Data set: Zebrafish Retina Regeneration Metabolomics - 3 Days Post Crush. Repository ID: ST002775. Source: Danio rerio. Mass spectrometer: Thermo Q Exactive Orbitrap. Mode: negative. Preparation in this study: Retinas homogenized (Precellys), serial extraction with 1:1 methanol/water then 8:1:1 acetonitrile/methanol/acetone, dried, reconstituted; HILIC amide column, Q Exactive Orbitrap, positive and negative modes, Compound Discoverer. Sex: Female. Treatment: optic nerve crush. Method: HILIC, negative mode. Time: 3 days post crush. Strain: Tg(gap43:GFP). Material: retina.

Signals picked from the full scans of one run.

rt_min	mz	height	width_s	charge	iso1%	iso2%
1.25	134.072	1.8e6	7	1	13	-
1.25	179.844	7.1e5	4	-	-	-
1.25	181.842	6.8e5	4	1	10	-
1.25	184.822	6.5e5	3	-	-	-
1.25	136.891	5.0e5	4	-	-	-
1.25	189.048	1.2e5	24	-	-	-
1.27	187.048	9.1e5	9	-	-	-
1.27	195.941	9.1e5	5	-	-	-
1.27	71.013	7.3e5	10	-	-	-
1.27	121.003	4.4e5	109	-	-	-
1.27	106.077	2.5e5	23	-	-	-
1.27	313.990	2.0e5	7	-	-	-
1.27	138.875	1.7e5	5	-	-	-
1.27	130.022	1.2e5	5	-	-	-
1.27	177.913	1.2e5	42	-	-	-
1.27	141.936	1.1e5	46	-	-	-
1.28	156.944	2.3e6	19	-	-	-
1.28	99.925	7.8e5	9	-	-	-
1.28	314.973	7.6e5	28	-	-	-
1.28	282.946	6.1e5	29	-	-	-
1.28	184.001	3.9e5	27	-	-	-
1.28	213.943	2.1e5	54	-	-	-
1.28	202.957	1.4e5	52	-	-	-
1.30	365.063	9.9e5	27	-	-	-
1.30	137.079	2.9e5	9	-	-	-
1.30	301.943	1.8e5	25	-	-	-
1.30	247.975	1.7e5	26	-	-	-
1.30	315.988	1.2e5	13	-	-	-
1.30	297.965	1.2e5	28	-	-	-
1.30	150.019	1.1e5	19	-	-	-
1.32	203.020	7.7e5	44	1	9	-
1.32	159.066	1.3e5	22	-	-	-
1.34	112.998	1.2e5	19	-	-	-
1.35	136.891	3.1e5	7	-	-	-
1.35	279.778	1.1e5	21	-	-	-
1.35	220.029	1.1e5	16	-	-	-
1.37	179.867	7.3e5	8	-	-	-
1.37	222.765	4.9e5	32	-	-	-
1.37	130.058	4.1e5	25	-	-	-
1.37	185.012	1.7e5	27	-	-	-
1.37	198.799	1.4e5	29	-	-	-
1.37	789.550	1.1e5	34	-	-	-
1.39	129.018	1.1e6	8	-	-	-
1.39	193.036	2.4e5	8	-	-	-
1.39	192.944	2.0e5	25	-	-	-
1.39	223.861	1.6e5	24	-	-	-
1.39	373.774	1.5e5	20	-	-	-
1.39	299.955	1.4e5	28	-	-	-
1.39	87.728	1.1e5	20	-	-	-
1.41	298.941	1.8e6	30	1	7	98
1.41	264.936	1.7e6	27	-	-	-
1.41	184.823	1.7e6	22	-	-	-
1.41	195.941	1.6e6	19	-	-	-
1.41	160.937	1.4e6	31	-	-	-
1.41	226.956	1.3e6	12	1	8	-
1.41	266.934	1.2e6	30	1	10	-
1.41	201.957	1.1e6	87	-	-	-
1.41	296.962	9.6e5	30	-	-	-
1.41	298.960	9.5e5	29	1	10	-
1.41	316.971	8.8e5	28	1	8	-
1.41	284.944	5.1e5	30	-	-	-
1.41	137.035	5.0e5	4	-	-	-
1.41	287.974	2.3e5	10	-	-	-
1.41	286.732	2.0e5	26	-	-	-
1.41	254.934	1.8e5	14	-	-	-
1.41	143.034	1.6e5	13	-	-	-
1.41	304.852	1.6e5	22	-	-	-
1.41	297.957	1.5e5	28	-	-	-
1.41	124.003	1.4e5	37	-	-	-
1.41	164.010	1.4e5	27	-	-	-
1.42	193.943	1.4e6	16	-	-	-
1.42	207.899	3.6e5	22	-	-	-
1.42	321.010	2.5e5	20	-	-	-
1.42	272.825	2.4e5	18	-	-	-
1.42	233.932	1.2e5	9	-	-	-
1.44	175.871	9.2e5	21	-	-	-
1.44	115.017	8.0e5	14	-	-	-
1.44	217.923	4.3e5	26	-	-	-
1.44	114.029	3.9e5	9	-	-	-
1.44	114.004	3.6e5	9	-	-	-
1.44	278.819	2.2e5	18	-	-	-
1.44	284.734	2.1e5	26	-	-	-
1.44	190.946	2.1e5	23	-	-	-
1.44	220.065	1.8e5	21	-	-	-
1.44	262.979	1.1e5	22	-	-	-
1.46	162.840	1.7e6	13	-	-	-
1.46	215.925	4.4e5	27	-	-	-
1.46	193.036	3.7e5	22	-	-	-
1.46	323.008	2.8e5	20	-	-	-
1.46	241.075	2.5e5	34	-	-	-
1.46	307.900	1.9e5	32	-	-	-
1.46	260.981	1.4e5	22	-	-	-
1.48	114.018	1.9e6	8	-	-	-
1.48	158.844	1.8e6	15	-	-	-
1.48	274.823	7.3e5	18	-	-	-
1.48	137.035	6.0e5	4	-	-	-
1.48	140.985	4.5e5	10	-	-	-
1.48	203.903	3.2e5	29	-	-	-
1.48	196.837	2.8e5	25	-	-	-
1.48	114.004	2.8e5	13	-	-	-
1.48	138.875	1.5e5	12	-	-	-
1.49	129.018	1.9e6	5	1	7	-
1.49	177.869	1.7e6	22	-	-	-
1.49	80.917	4.2e5	14	-	-	-
1.49	131.034	2.9e5	4	-	-	-
1.49	280.931	1.3e5	31	-	-	-
1.49	272.964	1.3e5	8	-	-	-
1.49	274.962	1.1e5	15	-	-	-
1.49	229.957	1.1e5	29	-	-	-
1.51	163.006	1.6e6	25	-	-	-
1.51	99.008	1.2e6	10	-	-	-
1.51	182.988	9.0e5	32	-	-	-
1.51	84.008	8.5e5	5	-	-	-
1.51	99.925	7.5e5	8	-	-	-
1.51	205.901	6.9e5	25	-	-	-
1.51	276.821	6.8e5	20	-	-	-
1.51	187.048	5.9e5	9	-	-	-
1.51	268.950	5.5e5	35	-	-	-
1.51	224.763	3.9e5	31	-	-	-
1.51	245.977	1.7e5	25	-	-	-
1.51	366.066	1.7e5	24	-	-	-
1.51	221.863	1.5e5	24	-	-	-
1.51	302.854	1.4e5	20	-	-	-
1.51	281.776	1.2e5	25	-	-	-
1.53	180.827	1.7e6	28	-	-	-
1.53	162.840	1.6e6	10	-	-	-
1.53	367.061	1.1e6	26	1	18	-
1.53	266.952	5.2e5	34	-	-	-
1.53	200.002	3.4e5	30	-	-	-
1.53	282.929	1.4e5	29	-	-	-
1.53	297.687	1.1e5	24	-	-	-
1.55	89.023	2.0e6	10	-	-	-
1.55	226.956	1.4e6	9	-	-	-
1.55	80.917	4.4e5	15	-	-	-
1.55	181.054	3.5e5	36	-	-	-
1.55	194.839	2.8e5	31	-	-	-
1.55	208.065	1.6e5	35	-	-	-
1.55	187.037	1.4e5	16	-	-	-
1.55	378.729	1.3e5	22	-	-	-
1.55	265.939	1.1e5	28	-	-	-
1.56	131.034	6.0e5	4	-	-	-
1.56	280.753	1.7e5	31	-	-	-
1.58	115.021	5.2e5	26	-	-	-
1.58	286.140	1.9e5	58	-	-	-
1.58	180.837	1.1e5	9	-	-	-
1.60	84.008	9.7e5	4	-	-	-
1.60	282.751	3.1e5	30	-	-	-
1.60	289.972	2.4e5	31	-	-	-
1.60	220.767	2.2e5	29	-	-	-
1.60	284.749	1.9e5	30	-	-	-
1.60	138.875	1.3e5	7	-	-	-
1.62	228.954	1.4e6	34	-	-	-
1.62	147.029	1.3e6	54	-	-	-
1.62	176.849	9.5e5	19	-	-	-
1.62	163.935	5.2e5	20	-	-	-
1.62	210.008	1.6e5	24	-	-	-
1.63	179.844	2.1e6	19	1	6	95
1.63	160.937	1.5e6	7	-	-	-
1.63	182.840	5.4e5	17	-	-	-
1.63	80.917	2.7e5	13	-	-	-
1.63	373.103	2.7e5	21	-	-	-
1.63	120.019	2.5e5	87	-	-	-
1.63	375.101	2.4e5	20	-	-	-
1.63	162.919	1.7e5	24	-	-	-
1.63	252.936	1.6e5	10	-	-	-
1.63	278.770	1.5e5	18	-	-	-
1.63	262.846	1.2e5	20	-	-	-
1.63	241.768	1.1e5	16	-	-	-
1.65	99.008	1.5e6	10	-	-	-
1.65	131.034	8.5e5	15	-	-	-
1.65	165.933	4.8e5	22	-	-	-
1.65	164.002	3.5e5	20	-	-	-
1.65	306.994	2.1e5	16	-	-	-
1.65	243.766	1.9e5	14	-	-	-
1.65	308.992	1.9e5	14	-	-	-
1.65	280.768	1.5e5	23	-	-	-
1.67	216.854	1.3e6	37	-	-	-
1.67	309.898	2.2e5	34	-	-	-
1.67	174.906	2.1e5	20	-	-	-
1.67	176.904	2.1e5	19	-	-	-
1.67	159.950	2.0e5	13	-	-	-
1.67	138.875	1.7e5	5	-	-	-
1.67	260.848	1.5e5	30	-	-	-
1.67	227.067	1.5e5	21	-	-	-
1.67	115.014	1.1e5	14	-	-	-
1.69	137.035	9.1e5	20	1	7	-
1.69	238.877	3.6e5	10	-	-	-
1.69	234.107	2.2e5	23	-	-	-
1.69	199.816	1.2e5	16	-	-	-
1.70	158.950	1.7e6	8	-	-	-
1.70	240.875	3.8e5	12	-	-	-
1.72	115.943	3.3e5	12	-	-	-
1.72	258.865	3.3e5	16	-	-	-
1.72	345.158	2.8e5	39	-	-	-
1.72	189.077	1.6e5	19	-	-	-
1.72	140.872	1.3e5	36	-	-	-
1.72	197.818	1.3e5	17	-	-	-
1.74	258.965	3.5e5	28	-	-	-
1.74	127.003	2.8e5	29	-	-	-
1.74	221.946	1.4e5	17	-	-	-
1.76	99.008	1.5e6	4	-	-	-
1.76	166.087	1.2e6	55	-	-	-
1.76	218.837	5.8e5	20	-	-	-
1.76	131.070	5.6e5	15	-	-	-
1.76	187.048	4.7e5	14	-	-	-
1.76	256.967	3.6e5	27	-	-	-
1.76	110.999	1.3e5	77	-	-	-
1.77	161.913	6.1e5	64	-	-	-
1.77	220.835	4.8e5	24	-	-	-
1.77	136.877	3.5e5	17	-	-	-
1.77	138.875	3.4e5	17	-	-	-
1.77	315.897	1.1e5	21	-	-	-
1.79	213.973	2.2e6	26	1	7	105
1.81	233.103	2.1e6	21	-	-	-
1.81	99.925	1.2e6	18	-	-	-
1.81	135.050	8.6e5	6	-	-	-
1.81	132.923	6.4e5	16	-	-	-
1.81	196.065	5.1e5	20	-	-	-
1.82	208.047	2.1e6	72	-	-	-
1.82	136.891	1.8e6	7	-	-	-
1.82	99.008	1.6e6	5	-	-	-
1.82	160.943	8.7e5	72	-	-	-
1.82	147.011	6.7e5	24	-	-	-
1.82	186.113	5.6e5	24	-	-	-
1.82	213.015	4.1e5	34	-	-	-
1.82	171.976	2.1e5	22	-	-	-
1.82	247.119	1.9e5	19	-	-	-
1.82	100.925	1.8e5	69	-	-	-
1.82	190.965	1.7e5	14	-	-	-
1.82	234.907	1.6e5	50	-	-	-
1.82	235.974	1.5e5	17	-	-	-
1.82	171.066	1.5e5	27	-	-	-
1.82	168.041	1.4e5	18	-	-	-
1.82	151.990	1.4e5	21	-	-	-
1.82	112.016	1.4e5	13	-	-	-
1.82	277.185	1.3e5	29	-	-	-
1.82	134.896	1.2e5	18	-	-	-
1.82	154.009	1.1e5	46	-	-	-
1.84	157.050	3.0e5	22	-	-	-
1.84	181.017	1.9e5	17	-	-	-
1.84	155.071	1.1e5	67	-	-	-
1.84	150.019	1.1e5	23	-	-	-
1.86	124.987	8.3e5	55	-	-	-
1.86	101.023	7.5e5	12	-	-	-
1.86	254.992	5.1e5	26	-	-	-
1.86	127.003	5.1e5	10	-	-	-
1.86	273.048	4.7e5	14	-	-	-
1.86	253.012	3.7e5	18	-	-	-
1.86	173.045	2.8e5	29	-	-	-
1.86	191.019	2.2e5	75	-	-	-
1.86	114.020	2.0e5	6	-	-	-
1.86	83.013	1.9e5	37	-	-	-
1.86	227.093	1.7e5	30	-	-	-
1.86	161.943	1.4e5	26	-	-	-
1.86	323.110	1.2e5	24	-	-	-
1.88	232.925	3.0e5	48	-	-	-
1.88	256.989	1.6e5	24	-	-	-
1.88	127.016	1.4e5	12	-	-	-
1.88	208.061	1.2e5	13	-	-	-
1.89	151.060	1.4e6	15	1	7	-
1.89	165.019	1.4e5	64	-	-	-
1.91	178.815	1.8e5	36	-	-	-
1.91	137.037	1.7e5	21	-	-	-
1.91	392.167	1.6e5	17	-	-	-
1.93	114.948	1.6e6	90	-	-	-
1.93	218.043	1.4e6	23	1	11	-
1.93	99.008	1.4e6	8	-	-	-
1.93	232.028	1.3e6	22	-	-	-
1.93	172.957	5.6e5	50	1	17	-
1.93	223.001	2.7e5	28	-	-	-
1.93	294.180	2.3e5	60	-	-	-
1.93	284.078	2.1e5	21	-	-	-
1.93	243.160	1.7e5	21	-	-	-
1.93	271.023	1.7e5	24	-	-	-
1.93	298.042	1.4e5	24	-	-	-
1.93	255.010	1.4e5	21	-	-	-
1.93	158.917	1.1e5	32	-	-	-
1.93	368.122	1.1e5	14	-	-	-
1.95	129.018	1.8e6	23	-	-	-
1.95	183.006	9.8e5	15	1	8	36
1.95	119.975	9.6e5	40	-	-	-
1.95	141.018	7.8e5	41	-	-	-
1.95	288.995	7.6e5	101	1	25	-
1.95	330.085	5.6e5	24	-	-	-
1.95	213.017	4.9e5	21	-	-	-
1.95	187.048	4.0e5	5	-	-	-
1.95	139.006	3.3e5	19	-	-	-
1.95	136.043	2.8e5	8	-	-	-
1.95	196.025	2.3e5	47	-	-	-
1.95	92.049	2.0e5	19	-	-	-
1.95	187.097	1.7e5	42	-	-	-
1.95	135.970	1.6e5	31	-	-	-
1.96	99.007	1.4e6	6	-	-	-
1.96	99.925	1.2e6	13	-	-	-
1.96	135.050	1.2e6	9	-	-	-
1.96	177.040	7.2e5	55	-	-	-
1.96	215.014	2.0e5	21	-	-	-
1.96	295.071	2.0e5	15	-	-	-
1.96	181.050	1.9e5	26	-	-	-
1.96	302.052	1.5e5	23	-	-	-
1.96	220.986	1.3e5	26	-	-	-
1.96	208.986	1.2e5	15	-	-	-
1.96	393.279	1.2e5	28	-	-	-
1.96	224.999	1.1e5	23	-	-	-
1.98	373.078	4.5e5	23	1	19	-
1.98	136.037	3.5e5	10	-	-	-
1.98	321.113	3.2e5	23	-	-	-
1.98	203.056	3.0e5	60	-	-	-
1.98	187.025	3.0e5	60	-	-	-
1.98	125.024	2.1e5	66	-	-	-
1.98	236.905	1.7e5	40	-	-	-
1.98	238.997	1.6e5	23	-	-	-
1.98	268.010	1.5e5	27	-	-	-
1.98	176.817	1.3e5	39	-	-	-
1.98	100.932	1.2e5	73	-	-	-
1.98	270.026	1.1e5	22	-	-	-
1.98	124.006	1.1e5	59	-	-	-
1.98	325.185	1.1e5	63	-	-	-
1.98	141.091	1.1e5	83	-	-	-
2.00	132.923	9.2e5	15	-	-	-
2.00	193.036	4.3e5	24	-	-	-
2.00	245.984	2.5e5	73	-	-	-
2.00	249.075	2.5e5	24	-	-	-
2.00	193.999	2.1e5	24	-	-	-
2.00	263.950	1.7e5	54	-	-	-
2.00	116.931	1.3e5	10	-	-	-
2.02	118.926	2.2e6	75	-	-	-
2.02	148.061	3.8e5	24	-	-	-
2.02	286.000	3.7e5	93	-	-	-
2.02	124.971	3.1e5	42	-	-	-
2.02	127.039	2.4e5	45	-	-	-
2.02	209.051	1.6e5	67	-	-	-
2.02	167.090	1.5e5	43	-	-	-
2.02	245.103	1.1e5	18	-	-	-
2.02	313.899	1.1e5	41	-	-	-
2.02	302.946	1.1e5	40	-	-	-
2.03	99.008	1.3e6	6	-	-	-
2.03	531.301	8.8e5	28	1	34	-
2.03	289.993	2.2e5	83	-	-	-
2.03	341.052	1.9e5	27	-	-	-
2.03	304.032	1.6e5	49	-	-	-
2.03	277.183	1.2e5	19	-	-	-
2.05	143.107	1.7e6	72	-	-	-
2.05	178.051	1.2e6	9	-	-	-
2.05	114.019	3.0e5	27	-	-	-
2.05	138.875	2.6e5	5	-	-	-
2.05	139.944	1.5e5	34	-	-	-
2.05	133.923	1.5e5	50	-	-	-
2.05	309.085	1.3e5	38	-	-	-
2.07	159.066	2.6e5	14	-	-	-
2.09	441.082	1.3e5	24	-	-	-
2.10	102.027	3.3e5	15	-	-	-
2.10	200.119	1.1e5	59	-	-	-
2.12	99.925	1.2e6	17	-	-	-
2.12	132.923	8.9e5	5	-	-	-
2.12	189.004	6.1e5	64	-	-	-
2.12	138.875	2.2e5	10	-	-	-
2.12	183.027	1.7e5	20	-	-	-
2.14	318.940	2.2e5	34	-	-	-
2.14	281.249	1.3e5	54	-	-	-
2.14	187.107	1.2e5	58	-	-	-
2.14	312.990	1.1e5	41	-	-	-
2.16	84.008	1.9e6	8	-	-	-
2.16	123.978	1.5e5	39	-	-	-
2.16	214.992	1.1e5	12	-	-	-
2.17	173.040	1.4e5	18	-	-	-
2.17	158.949	1.1e5	6	-	-	-
2.19	158.942	4.6e5	14	-	-	-
2.19	116.930	3.9e5	20	-	-	-
2.19	235.974	1.5e5	25	-	-	-
2.21	119.060	1.9e5	50	-	-	-
2.21	222.901	1.6e5	34	-	-	-
2.21	199.024	1.5e5	4	-	-	-
2.21	277.185	1.1e5	28	-	-	-
2.23	255.233	1.6e6	143	-	-	-
2.23	129.018	1.5e6	36	-	-	-
2.23	293.177	1.4e6	64	-	-	-
2.23	234.063	1.1e6	22	-	-	-
2.23	229.145	6.9e5	29	-	-	-
2.23	171.042	4.2e5	15	-	-	-
2.23	147.092	3.4e5	53	-	-	-
2.23	178.073	2.1e5	21	-	-	-
2.23	161.009	2.1e5	32	-	-	-
2.23	285.888	2.0e5	47	-	-	-
2.23	219.037	1.7e5	50	-	-	-
2.23	393.920	1.6e5	22	-	-	-
2.23	153.868	1.2e5	32	-	-	-
2.24	195.087	1.4e6	19	1	8	-
2.24	298.857	1.5e5	36	-	-	-
2.24	171.027	1.5e5	40	-	-	-
2.26	184.934	1.4e5	37	-	-	-
2.28	71.013	6.1e5	31	-	-	-
2.28	125.046	5.8e5	27	-	-	-
2.28	135.065	5.6e5	17	-	-	-
2.28	201.906	2.6e5	42	-	-	-
2.28	140.009	1.9e5	32	-	-	-
2.28	329.153	1.6e5	49	-	-	-
2.30	84.008	2.1e6	12	-	-	-
2.30	132.923	9.9e5	9	-	-	-
2.30	182.988	8.7e5	72	-	-	-
